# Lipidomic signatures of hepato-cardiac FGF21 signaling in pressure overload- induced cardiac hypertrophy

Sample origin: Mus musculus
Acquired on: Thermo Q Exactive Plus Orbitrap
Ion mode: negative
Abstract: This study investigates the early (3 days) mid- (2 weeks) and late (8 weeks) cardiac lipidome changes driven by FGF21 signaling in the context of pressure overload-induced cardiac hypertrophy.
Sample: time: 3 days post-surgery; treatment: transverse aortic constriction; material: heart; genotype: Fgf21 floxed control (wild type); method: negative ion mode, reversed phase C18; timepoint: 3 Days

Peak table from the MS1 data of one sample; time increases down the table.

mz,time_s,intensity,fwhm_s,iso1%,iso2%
557.0254,516,6.2e4,23,-,-
219.0044,516,8.4e4,22,-,-
223.0194,516,6.9e4,24,-,-
856.5995,517,2.3e5,9,-,-
672.4984,517,1.6e5,14,44,-
515.0151,517,6.7e4,19,-,-
161.8928,518,8.3e4,6,-,-
204.9395,518,1.5e5,13,-,-
1029.5271,518,1.2e5,8,-,-
870.5613,518,1.1e5,12,-,-
231.0869,518,7.0e4,19,-,-
895.5823,519,2.1e5,11,-,-
159.8926,519,1.1e5,44,-,-
947.5810,519,1.1e5,10,-,-
934.5435,519,1.1e5,11,-,-
417.0174,519,9.7e4,22,-,-
569.0240,519,8.6e4,31,-,-
219.7763,519,8.0e4,7,-,-
715.5658,519,1.3e5,9,-,-
206.9719,519,1.0e5,11,-,-
164.8942,519,9.7e4,7,-,-
265.0106,519,9.5e4,4,-,-
994.5744,519,8.9e4,17,-,-
771.0659,519,7.7e4,6,-,-
284.9971,519,7.2e4,28,-,-
203.9402,519,6.6e4,43,-,-
816.5553,520,1.4e5,11,-,-
156.8935,520,1.4e5,12,-,-
726.5261,520,1.4e5,9,-,-
187.0966,520,8.8e4,30,-,-
715.5757,520,8.2e4,8,-,-
932.5436,521,3.0e5,11,61,-
579.0279,521,1.1e5,33,-,-
529.0308,521,9.5e4,51,-,-
543.0464,521,8.6e4,12,-,-
178.9767,521,8.3e4,58,-,-
877.7397,521,1.4e5,11,-,-
896.5859,521,1.2e5,12,-,-
423.0084,521,8.1e4,42,-,-
870.4479,522,3.3e5,9,-,-
883.6052,522,2.1e5,9,-,-
913.5808,522,2.1e5,9,59,-
946.5809,522,1.8e5,16,-,-
820.5531,522,1.4e5,5,-,-
180.9723,522,8.9e4,9,-,-
190.8873,522,8.2e4,18,-,-
297.0169,522,7.7e4,22,-,-
871.5663,523,8.6e4,4,-,-
289.0118,523,7.5e4,40,-,-
413.0065,523,7.2e4,3,-,-
416.9999,523,7.1e4,10,-,-
567.0273,523,6.4e4,9,-,-
992.5692,524,3.3e5,17,60,-
455.0145,524,1.1e5,74,-,-
212.9968,524,8.0e4,5,-,-
629.0252,524,6.4e4,19,-,-
887.5656,524,2.1e5,12,-,-
383.0155,525,1.1e5,26,-,-
230.9873,525,6.4e4,6,-,-
477.0379,525,6.3e4,10,-,-
245.0038,526,7.0e4,8,-,-
579.0647,526,6.4e4,15,-,-
862.5982,526,1.1e5,12,-,-
411.0095,526,7.8e4,9,-,-
385.0119,526,7.8e4,9,-,-
639.0657,526,7.3e4,37,-,-
493.0497,526,7.1e4,32,-,-
515.0517,526,6.3e4,6,-,-
793.5494,527,1.4e5,9,-,-
265.0106,527,9.1e4,34,-,-
395.0153,527,7.9e4,41,-,-
154.9913,527,7.6e4,38,-,-
449.0072,527,7.5e4,6,-,-
782.5734,528,1.4e5,11,-,-
888.5691,528,1.3e5,11,-,-
802.5620,528,1.1e5,32,-,-
728.5247,528,1.0e5,10,-,-
417.0175,528,8.5e4,35,-,-
525.0191,528,8.1e4,21,-,-
276.9917,528,8.0e4,37,-,-
891.4663,528,7.4e4,5,-,-
505.0119,528,7.3e4,39,-,-
207.0043,528,7.1e4,17,-,-
418.9966,528,6.6e4,22,-,-
639.0290,528,6.6e4,28,-,-
385.0314,528,6.5e4,11,-,-
212.9971,529,8.4e4,7,-,-
230.9881,529,7.7e4,11,-,-
607.0228,529,7.1e4,6,-,-
279.0065,529,6.3e4,7,-,-
719.5436,529,1.5e5,10,-,-
152.9956,529,1.2e5,21,-,-
545.0256,529,9.4e4,17,-,-
633.0373,529,7.1e4,65,-,-
657.0566,529,6.8e4,34,-,-
171.0063,529,6.6e4,7,-,-
463.0226,529,6.5e4,10,-,-
187.0965,529,6.5e4,39,-,-
216.9923,529,6.4e4,46,-,-
445.0123,529,6.3e4,13,-,-
